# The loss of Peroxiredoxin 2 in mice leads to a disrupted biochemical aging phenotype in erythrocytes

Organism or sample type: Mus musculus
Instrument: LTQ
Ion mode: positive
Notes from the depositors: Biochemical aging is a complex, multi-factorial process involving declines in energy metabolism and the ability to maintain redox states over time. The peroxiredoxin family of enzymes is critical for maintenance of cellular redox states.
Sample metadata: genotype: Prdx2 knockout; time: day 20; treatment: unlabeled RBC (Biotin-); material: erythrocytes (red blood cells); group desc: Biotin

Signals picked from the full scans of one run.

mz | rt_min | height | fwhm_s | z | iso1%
784.5 | 0.63 | 2.3e4 | 3 | 1 | 41
460.5 | 0.63 | 2.2e4 | 1 | - | -
722.3 | 0.63 | 2.2e4 | 3 | - | -
688.6 | 0.63 | 2.0e4 | 2 | - | -
756.5 | 0.63 | 1.6e4 | 3 | - | -
622.6 | 0.63 | 1.5e4 | 2 | 1 | 60
498.7 | 0.63 | 1.4e4 | 3 | - | -
724.3 | 0.63 | 1.2e4 | 4 | - | -
638.4 | 0.63 | 1.2e4 | 4 | - | -
839.3 | 0.63 | 1.1e4 | 2 | - | -
292.8 | 0.64 | 6.7e4 | 3 | - | -
596.5 | 0.64 | 6.5e4 | 3 | 1 | 26
882.4 | 0.64 | 6.5e4 | 3 | 1 | 41
648.5 | 0.64 | 6.1e4 | 4 | - | -
564.6 | 0.64 | 5.5e4 | 3 | 1 | 20
680.4 | 0.64 | 5.5e4 | 3 | 1 | 30
295.0 | 0.64 | 5.2e4 | 3 | 1 | 30
814.3 | 0.64 | 5.2e4 | 3 | 1 | 63
528.6 | 0.64 | 5.2e4 | 3 | 1 | 34
610.4 | 0.64 | 4.9e4 | 3 | 1 | 24
716.4 | 0.64 | 4.9e4 | 3 | - | -
748.4 | 0.64 | 4.8e4 | 3 | 1 | 66
800.5 | 0.64 | 4.3e4 | 2 | 1 | 27
898.4 | 0.64 | 4.1e4 | 2 | 1 | 33
612.4 | 0.64 | 4.1e4 | 3 | - | -
530.7 | 0.64 | 3.9e4 | 4 | 1 | 25
832.4 | 0.64 | 3.7e4 | 2 | - | -
594.0 | 0.64 | 3.5e4 | 3 | - | -
848.4 | 0.64 | 3.4e4 | 2 | 1 | 61
694.4 | 0.64 | 3.2e4 | 3 | 1 | 29
704.3 | 0.64 | 3.2e4 | 1 | - | -
762.3 | 0.64 | 2.9e4 | 3 | - | -
697.7 | 0.64 | 2.9e4 | 2 | - | -
781.7 | 0.64 | 2.7e4 | 2 | - | -
689.4 | 0.64 | 2.6e4 | 3 | 1 | 39
671.4 | 0.64 | 2.5e4 | 2 | - | -
840.4 | 0.64 | 2.0e4 | 3 | - | -
874.5 | 0.64 | 2.0e4 | 2 | - | -
780.4 | 0.64 | 1.9e4 | 2 | - | -
818.5 | 0.64 | 1.8e4 | 1 | - | -
605.6 | 0.64 | 1.7e4 | 2 | - | -
852.5 | 0.64 | 1.7e4 | 3 | - | -
808.4 | 0.64 | 1.7e4 | 1 | - | -
738.3 | 0.64 | 1.6e4 | 3 | - | -
552.6 | 0.64 | 1.6e4 | 1 | - | -
654.1 | 0.64 | 1.6e4 | 3 | - | -
857.3 | 0.64 | 1.5e4 | 2 | - | -
982.1 | 0.64 | 1.5e4 | 1 | - | -
886.5 | 0.64 | 1.4e4 | 4 | - | -
229.1 | 0.64 | 1.3e4 | 5 | - | -
801.8 | 0.64 | 1.2e4 | 2 | - | -
672.8 | 0.64 | 1.2e4 | 2 | - | -
807.4 | 0.64 | 1.1e4 | 2 | - | -
775.4 | 0.64 | 1.1e4 | 3 | - | -
860.4 | 0.64 | 1.1e4 | 3 | - | -
822.8 | 0.64 | 1.1e4 | 3 | - | -
702.4 | 0.64 | 1.0e4 | 2 | - | -
836.3 | 0.64 | 1.0e4 | 3 | - | -
856.5 | 0.64 | 9.5e3 | 4 | - | -
949.7 | 0.64 | 8.9e3 | 2 | - | -
880.7 | 0.64 | 8.7e3 | 3 | - | -
796.4 | 0.64 | 8.4e3 | 3 | - | -
417.3 | 0.65 | 4.7e4 | 5 | - | -
211.1 | 0.65 | 4.6e4 | 3 | - | -
645.9 | 0.65 | 4.3e4 | 2 | - | -
666.4 | 0.65 | 3.4e4 | 5 | - | -
155.0 | 0.65 | 2.9e4 | 9 | - | -
639.4 | 0.65 | 2.9e4 | 1 | 1 | 46
706.7 | 0.65 | 2.5e4 | 3 | 1 | 29
842.5 | 0.65 | 2.5e4 | 2 | - | -
362.7 | 0.65 | 2.2e4 | 4 | - | -
448.7 | 0.65 | 2.2e4 | 2 | - | -
790.7 | 0.65 | 2.2e4 | 3 | - | -
616.6 | 0.65 | 2.2e4 | 5 | - | -
620.5 | 0.65 | 2.1e4 | 3 | 1 | 41
797.7 | 0.65 | 2.1e4 | 1 | - | -
586.6 | 0.65 | 2.0e4 | 3 | - | -
656.8 | 0.65 | 1.9e4 | 2 | 1 | 50
789.5 | 0.65 | 1.9e4 | 2 | - | -
584.5 | 0.65 | 1.9e4 | 4 | - | -
757.7 | 0.65 | 1.9e4 | 3 | - | -
771.4 | 0.65 | 1.8e4 | 3 | - | -
364.8 | 0.65 | 1.7e4 | 3 | - | -
606.4 | 0.65 | 1.7e4 | 3 | - | -
484.4 | 0.65 | 1.7e4 | 3 | - | -
772.5 | 0.65 | 1.6e4 | 1 | - | -
788.4 | 0.65 | 1.6e4 | 2 | - | -
650.6 | 0.65 | 1.5e4 | 4 | - | -
738.7 | 0.65 | 1.5e4 | 3 | - | -
536.0 | 0.65 | 1.5e4 | 3 | - | -
516.8 | 0.65 | 1.5e4 | 2 | - | -
641.3 | 0.65 | 1.5e4 | 2 | 1 | 57
570.7 | 0.65 | 1.4e4 | 2 | - | -
754.4 | 0.65 | 1.4e4 | 2 | - | -
589.4 | 0.65 | 1.4e4 | 2 | - | -
685.4 | 0.65 | 1.3e4 | 4 | - | -
537.6 | 0.65 | 1.3e4 | 2 | - | -
693.1 | 0.65 | 1.3e4 | 1 | - | -
721.6 | 0.65 | 1.2e4 | 3 | - | -
654.7 | 0.65 | 1.2e4 | 3 | - | -
519.9 | 0.65 | 1.2e4 | 2 | - | -
434.3 | 0.65 | 1.2e4 | 3 | - | -
692.5 | 0.65 | 1.1e4 | 2 | - | -
435.2 | 0.65 | 1.1e4 | 4 | - | -
720.4 | 0.65 | 1.1e4 | 3 | - | -
825.3 | 0.65 | 1.1e4 | 2 | 1 | 40
658.7 | 0.65 | 1.1e4 | 3 | - | -
686.5 | 0.65 | 1.1e4 | 4 | - | -
854.4 | 0.65 | 1.1e4 | 2 | - | -
544.8 | 0.65 | 1.0e4 | 3 | - | -
806.7 | 0.65 | 9.8e3 | 3 | - | -
574.6 | 0.65 | 8.7e3 | 3 | - | -
675.9 | 0.65 | 8.6e3 | 2 | - | -
659.6 | 0.65 | 8.4e3 | 2 | - | -
197.1 | 0.65 | 6.0e4 | 3 | - | -
246.2 | 0.65 | 5.9e4 | 2 | - | -
203.1 | 0.65 | 5.4e4 | 2 | - | -
220.1 | 0.65 | 5.0e4 | 1 | - | -
128.1 | 0.65 | 4.5e4 | 2 | - | -
161.1 | 0.65 | 3.5e4 | 1 | - | -
178.1 | 0.65 | 2.7e4 | 1 | - | -
252.3 | 0.65 | 2.7e4 | 1 | - | -
348.8 | 0.65 | 2.6e4 | 1 | - | -
253.1 | 0.65 | 2.4e4 | 1 | - | -
235.1 | 0.65 | 2.2e4 | 2 | - | -
500.5 | 0.65 | 2.1e4 | 3 | 1 | 31
372.0 | 0.65 | 2.0e4 | 3 | - | -
245.0 | 0.65 | 2.0e4 | 8 | - | -
575.6 | 0.65 | 1.9e4 | 2 | - | -
303.7 | 0.65 | 1.9e4 | 3 | - | -
265.1 | 0.65 | 1.8e4 | 3 | - | -
317.0 | 0.65 | 1.8e4 | 2 | - | -
584.8 | 0.65 | 1.7e4 | 3 | - | -
436.8 | 0.65 | 1.6e4 | 1 | - | -
294.2 | 0.65 | 1.6e4 | 2 | - | -
385.0 | 0.65 | 1.5e4 | 1 | - | -
507.8 | 0.65 | 1.5e4 | 1 | - | -
572.7 | 0.65 | 1.5e4 | 2 | - | -
468.7 | 0.65 | 1.5e4 | 2 | - | -
794.3 | 0.65 | 1.4e4 | 2 | - | -
604.4 | 0.65 | 1.4e4 | 4 | - | -
601.6 | 0.65 | 1.3e4 | 2 | - | -
553.8 | 0.65 | 1.3e4 | 2 | - | -
660.6 | 0.65 | 1.3e4 | 1 | - | -
301.1 | 0.65 | 1.3e4 | 3 | - | -
555.0 | 0.65 | 1.2e4 | 3 | - | -
112.2 | 0.65 | 1.2e4 | 2 | - | -
469.9 | 0.65 | 1.1e4 | 2 | - | -
333.0 | 0.65 | 1.1e4 | 1 | - | -
487.6 | 0.65 | 1.1e4 | 1 | - | -
568.9 | 0.65 | 1.1e4 | 2 | - | -
539.7 | 0.65 | 1.1e4 | 1 | - | -
507.0 | 0.65 | 9.7e3 | 2 | - | -
536.8 | 0.65 | 9.6e3 | 3 | - | -
430.8 | 0.65 | 9.2e3 | 5 | - | -
844.2 | 0.65 | 9.1e3 | 3 | - | -
520.9 | 0.65 | 8.5e3 | 2 | - | -
143.1 | 0.66 | 4.6e4 | 3 | - | -
144.1 | 0.66 | 3.7e4 | 2 | - | -
254.1 | 0.66 | 2.6e4 | 2 | - | -
407.7 | 0.66 | 2.0e4 | 2 | - | -
336.0 | 0.66 | 1.8e4 | 2 | - | -
321.9 | 0.66 | 1.7e4 | 2 | - | -
257.0 | 0.66 | 1.5e4 | 3 | - | -
218.2 | 0.66 | 1.5e4 | 5 | - | -
310.0 | 0.66 | 1.4e4 | 1 | - | -
222.1 | 0.66 | 1.2e4 | 2 | - | -
244.1 | 0.66 | 1.2e4 | 3 | - | -
380.8 | 0.66 | 1.1e4 | 4 | - | -
668.6 | 0.66 | 1.0e4 | 4 | - | -
408.7 | 0.66 | 9.9e3 | 2 | - | -
446.0 | 0.66 | 9.0e3 | 2 | - | -
405.8 | 0.66 | 8.3e3 | 1 | - | -
121.1 | 0.66 | 4.5e4 | 2 | - | -
299.0 | 0.66 | 2.8e4 | 2 | - | -
232.0 | 0.66 | 2.4e4 | 2 | - | -
215.1 | 0.66 | 2.2e4 | 2 | - | -
283.1 | 0.66 | 2.0e4 | 2 | - | -
262.0 | 0.66 | 1.9e4 | 3 | - | -
370.8 | 0.66 | 1.8e4 | 3 | - | -
245.2 | 0.66 | 1.5e4 | 2 | - | -
110.1 | 0.66 | 1.3e4 | 2 | - | -
380.1 | 0.66 | 1.2e4 | 2 | - | -
362.0 | 0.66 | 1.1e4 | 4 | - | -
184.1 | 0.67 | 6.6e4 | 2 | - | -
216.1 | 0.67 | 6.2e4 | 2 | - | -
313.0 | 0.67 | 4.1e4 | 2 | 1 | 35
228.1 | 0.67 | 4.0e4 | 2 | - | -
320.9 | 0.67 | 3.8e4 | 1 | - | -
225.1 | 0.67 | 3.5e4 | 4 | - | -
263.1 | 0.67 | 2.9e4 | 2 | - | -
224.1 | 0.67 | 2.6e4 | 2 | - | -
309.1 | 0.67 | 2.3e4 | 1 | - | -
160.2 | 0.67 | 2.0e4 | 2 | - | -
411.0 | 0.67 | 1.5e4 | 2 | - | -
131.0 | 0.68 | 6.2e4 | 5 | - | -
306.9 | 0.68 | 4.3e4 | 2 | - | -
383.6 | 0.68 | 4.2e4 | 2 | - | -
284.4 | 0.68 | 3.9e4 | 4 | - | -
260.3 | 0.68 | 2.7e4 | 3 | - | -
308.0 | 0.68 | 2.5e4 | 2 | - | -
447.8 | 0.68 | 2.5e4 | 4 | 1 | 22
320.0 | 0.68 | 1.8e4 | 2 | - | -
306.0 | 0.68 | 1.6e4 | 2 | - | -
382.7 | 0.68 | 8.5e3 | 3 | - | -
350.0 | 0.68 | 3.2e4 | 3 | 1 | 22
251.1 | 0.68 | 2.0e4 | 3 | - | -
334.8 | 0.68 | 1.8e4 | 2 | - | -
337.1 | 0.68 | 1.4e4 | 4 | - | -
219.2 | 0.69 | 5.4e4 | 3 | - | -
471.8 | 0.69 | 3.4e4 | 3 | - | -
273.0 | 0.69 | 2.7e4 | 5 | - | -
354.9 | 0.69 | 2.5e4 | 3 | - | -
391.0 | 0.69 | 1.6e4 | 28 | - | -
417.9 | 0.69 | 1.6e4 | 3 | - | -
267.1 | 0.69 | 1.1e4 | 5 | - | -
366.8 | 0.69 | 9.1e3 | 2 | - | -
334.2 | 0.69 | 9.0e3 | 4 | - | -
248.0 | 0.70 | 4.3e4 | 4 | - | -
373.2 | 0.70 | 2.8e4 | 6 | - | -
193.2 | 0.70 | 2.2e4 | 3 | - | -
200.3 | 0.70 | 1.9e4 | 5 | - | -
371.1 | 0.70 | 1.6e4 | 7 | - | -
332.1 | 0.70 | 1.4e4 | 3 | - | -
368.0 | 0.70 | 1.2e4 | 4 | - | -
212.1 | 0.70 | 9.3e3 | 7 | - | -
299.9 | 0.70 | 8.8e3 | 7 | - | -
279.0 | 0.71 | 4.9e4 | 7 | 1 | 22
130.3 | 0.71 | 2.7e4 | 8 | - | -
345.9 | 0.71 | 1.7e4 | 2 | - | -
115.2 | 0.71 | 1.6e4 | 6 | - | -
159.1 | 0.72 | 3.7e4 | 3 | - | -
101.2 | 0.72 | 1.4e4 | 15 | - | -
446.9 | 0.72 | 9.5e3 | 2 | - | -
113.1 | 0.73 | 1.7e4 | 7 | - | -
249.1 | 0.73 | 1.2e4 | 4 | - | -
455.0 | 0.74 | 3.3e4 | 3 | 1 | 12
323.2 | 0.74 | 2.4e4 | 3 | - | -
272.1 | 0.74 | 1.9e4 | 3 | - | -
379.3 | 0.74 | 1.1e4 | 5 | 1 | 22
379.2 | 0.75 | 1.0e4 | 3 | 1 | 23
310.1 | 0.76 | 4.6e4 | 4 | 1 | 22
509.9 | 0.76 | 1.8e4 | 2 | 1 | 31
161.1 | 0.76 | 1.2e4 | 6 | - | -
337.0 | 0.76 | 1.2e4 | 4 | - | -
302.9 | 0.76 | 1.0e4 | 4 | - | -
247.2 | 0.77 | 1.6e4 | 3 | - | -
244.1 | 0.77 | 3.0e4 | 2 | - | -
344.8 | 0.78 | 5.0e4 | 2 | - | -
369.3 | 0.78 | 3.2e4 | 6 | 1 | 34
688.1 | 0.79 | 9.3e3 | 2 | - | -
268.1 | 0.80 | 3.1e4 | 2 | - | -
252.1 | 0.80 | 1.6e4 | 3 | - | -
686.0 | 0.80 | 1.1e4 | 2 | 1 | 33
296.1 | 0.81 | 1.1e4 | 4 | - | -
306.0 | 0.81 | 1.4e4 | 4 | - | -
246.1 | 0.82 | 5.1e4 | 5 | - | -
238.1 | 0.82 | 1.0e4 | 3 | - | -
346.0 | 0.83 | 2.7e4 | 4 | 1 | 25
274.1 | 0.83 | 8.8e3 | 4 | - | -
335.1 | 0.84 | 4.2e4 | 2 | - | -
175.1 | 0.84 | 3.9e4 | 4 | - | -
229.1 | 0.84 | 1.0e4 | 8 | - | -
269.1 | 0.84 | 3.0e4 | 3 | - | -
292.0 | 0.84 | 2.2e4 | 3 | - | -
314.1 | 0.84 | 9.8e3 | 4 | - | -
308.9 | 0.85 | 3.5e4 | 3 | - | -
293.1 | 0.85 | 2.3e4 | 9 | - | -
330.0 | 0.85 | 1.3e4 | 6 | - | -
315.1 | 0.87 | 1.3e4 | 6 | - | -
371.0 | 0.87 | 1.2e4 | 13 | - | -
177.1 | 0.88 | 2.0e4 | 3 | - | -
336.1 | 0.88 | 1.3e4 | 5 | - | -
308.3 | 0.88 | 9.5e3 | 5 | - | -
578.0 | 0.89 | 1.4e4 | 2 | - | -
190.1 | 0.89 | 1.1e4 | 14 | - | -
411.8 | 0.89 | 1.0e4 | 7 | - | -
245.1 | 0.90 | 1.6e4 | 3 | - | -
248.1 | 0.91 | 3.2e4 | 2 | - | -
394.4 | 0.92 | 3.8e4 | 10 | - | -
249.1 | 0.92 | 1.8e4 | 2 | - | -
411.2 | 0.92 | 1.5e4 | 15 | 1 | 38
276.1 | 0.94 | 8.6e3 | 4 | - | -
274.1 | 0.95 | 1.2e4 | 2 | 1 | 32
174.1 | 0.96 | 1.7e4 | 11 | - | -
277.1 | 0.96 | 1.5e4 | 3 | - | -
231.1 | 0.97 | 3.0e4 | 3 | - | -
244.1 | 0.98 | 5.3e4 | 2 | - | -
146.1 | 0.98 | 2.4e4 | 2 | - | -
162.1 | 0.99 | 5.5e4 | 2 | - | -
234.0 | 0.99 | 2.0e4 | 15 | - | -
218.1 | 1.00 | 2.3e4 | 3 | - | -
224.1 | 1.00 | 1.2e4 | 6 | - | -
484.3 | 1.01 | 6.0e4 | 4 | 1 | 26
133.1 | 1.01 | 5.9e4 | 3 | - | -
527.9 | 1.01 | 9.1e3 | 10 | - | -
212.1 | 1.01 | 5.5e4 | 2 | - | -
233.2 | 1.01 | 1.1e4 | 6 | - | -
265.1 | 1.01 | 9.7e3 | 2 | - | -
217.1 | 1.02 | 4.3e4 | 3 | - | -
432.0 | 1.03 | 1.1e4 | 3 | 1 | 34
526.9 | 1.04 | 4.4e4 | 9 | - | -
409.2 | 1.05 | 1.3e4 | 2 | - | -
484.3 | 1.08 | 2.8e4 | 2 | - | -
260.1 | 1.08 | 9.2e3 | 3 | - | -
563.9 | 1.08 | 3.4e4 | 2 | 1 | 52
535.2 | 1.08 | 1.6e4 | 2 | 1 | 42
563.5 | 1.09 | 6.6e4 | 1 | 1 | 26
338.0 | 1.09 | 4.0e4 | 2 | - | -
596.5 | 1.09 | 2.6e4 | 1 | 1 | 13
275.9 | 1.09 | 1.6e4 | 2 | - | -
208.0 | 1.09 | 1.2e4 | 4 | - | -
304.0 | 1.09 | 9.7e3 | 3 | - | -
448.0 | 1.09 | 8.8e3 | 2 | - | -
256.2 | 1.10 | 2.7e4 | 2 | - | -
192.1 | 1.10 | 1.4e4 | 8 | - | -
386.0 | 1.10 | 9.0e3 | 2 | - | -
267.1 | 1.10 | 8.5e3 | 3 | - | -
359.0 | 1.10 | 8.3e3 | 2 | 1 | 32
490.8 | 1.10 | 2.0e4 | 1 | - | -
261.2 | 1.10 | 1.8e4 | 2 | - | -
370.0 | 1.10 | 1.5e4 | 2 | - | -
774.8 | 1.10 | 1.2e4 | 2 | - | -
239.0 | 1.10 | 1.1e4 | 2 | - | -
221.9 | 1.11 | 2.6e4 | 2 | - | -
247.1 | 1.11 | 2.5e4 | 2 | - | -
279.9 | 1.11 | 2.4e4 | 2 | - | -
236.0 | 1.11 | 1.2e4 | 3 | - | -
243.0 | 1.11 | 1.2e4 | 4 | - | -
281.1 | 1.11 | 9.9e3 | 3 | - | -
321.9 | 1.12 | 2.2e4 | 3 | - | -
108.2 | 1.12 | 1.9e4 | 2 | - | -
296.0 | 1.12 | 1.3e4 | 2 | - | -
660.8 | 1.12 | 9.8e3 | 2 | - | -
579.6 | 1.12 | 6.5e4 | 2 | - | -
303.0 | 1.12 | 4.2e4 | 3 | - | -
107.2 | 1.12 | 3.9e4 | 2 | - | -
213.0 | 1.12 | 3.4e4 | 3 | - | -
212.4 | 1.12 | 2.0e4 | 4 | - | -
219.3 | 1.12 | 1.8e4 | 3 | - | -
191.1 | 1.12 | 1.7e4 | 4 | - | -
287.0 | 1.12 | 1.5e4 | 2 | - | -
351.0 | 1.12 | 1.0e4 | 4 | - | -
546.8 | 1.13 | 6.2e4 | 3 | 1 | 54
175.1 | 1.13 | 2.1e4 | 2 | - | -
212.1 | 1.13 | 2.1e4 | 3 | - | -
606.8 | 1.13 | 1.5e4 | 3 | - | -
475.8 | 1.13 | 8.6e3 | 2 | - | -
176.1 | 1.14 | 1.2e4 | 3 | - | -
258.2 | 1.14 | 8.6e3 | 5 | - | -
301.0 | 1.14 | 1.5e4 | 2 | - | -
290.1 | 1.15 | 2.3e4 | 4 | - | -
178.1 | 1.15 | 1.3e4 | 19 | - | -
229.2 | 1.16 | 5.9e4 | 2 | 1 | 25
364.1 | 1.16 | 4.7e4 | 2 | - | -
670.8 | 1.16 | 4.9e4 | 1 | - | -
251.1 | 1.16 | 3.9e4 | 2 | 1 | 26
392.7 | 1.16 | 1.4e4 | 1 | - | -
701.0 | 1.16 | 1.3e4 | 3 | - | -
669.1 | 1.16 | 8.8e3 | 2 | - | -
652.7 | 1.16 | 8.6e3 | 3 | - | -
654.7 | 1.16 | 8.4e3 | 1 | - | -
443.7 | 1.17 | 6.5e4 | 2 | - | -
292.2 | 1.17 | 3.9e4 | 2 | - | -
259.0 | 1.17 | 2.7e4 | 2 | - | -
655.9 | 1.17 | 2.0e4 | 2 | 1 | 37
158.3 | 1.17 | 1.1e4 | 3 | - | -
734.8 | 1.17 | 9.2e3 | 3 | - | -
289.0 | 1.18 | 1.5e4 | 3 | - | -
273.1 | 1.18 | 1.3e4 | 5 | - | -
517.0 | 1.19 | 8.6e3 | 2 | - | -
392.0 | 1.19 | 8.6e3 | 3 | - | -
183.1 | 1.19 | 2.3e4 | 21 | - | -
224.0 | 1.19 | 2.2e4 | 10 | - | -
364.1 | 1.21 | 3.9e4 | 3 | 1 | 17
743.9 | 1.21 | 3.0e4 | 3 | 1 | 26
209.2 | 1.21 | 2.4e4 | 8 | - | -
215.1 | 1.21 | 1.5e4 | 11 | - | -
214.1 | 1.21 | 1.2e4 | 11 | - | -
323.4 | 1.21 | 9.2e3 | 10 | - | -
349.0 | 1.24 | 5.8e4 | 3 | 1 | 17
354.2 | 1.24 | 8.3e3 | 7 | - | -
144.1 | 1.24 | 1.6e4 | 4 | - | -
101.2 | 1.25 | 1.5e4 | 12 | - | -
246.1 | 1.25 | 1.3e4 | 17 | - | -
158.1 | 1.25 | 1.3e4 | 10 | - | -
248.1 | 1.26 | 6.4e4 | 2 | 1 | 16
247.1 | 1.26 | 2.2e4 | 4 | - | -
382.2 | 1.26 | 1.3e4 | 3 | - | -
122.3 | 1.26 | 1.3e4 | 5 | - | -
369.3 | 1.26 | 1.2e4 | 5 | - | -
520.1 | 1.26 | 1.2e4 | 5 | 1 | 24
205.1 | 1.26 | 2.9e4 | 10 | - | -
193.0 | 1.26 | 2.0e4 | 6 | - | -
583.8 | 1.26 | 9.6e3 | 8 | - | -
121.1 | 1.27 | 3.6e4 | 3 | - | -
180.1 | 1.27 | 3.3e4 | 10 | - | -
234.0 | 1.27 | 3.1e4 | 10 | - | -
164.0 | 1.27 | 2.1e4 | 10 | - | -
176.1 | 1.27 | 1.1e4 | 8 | - | -
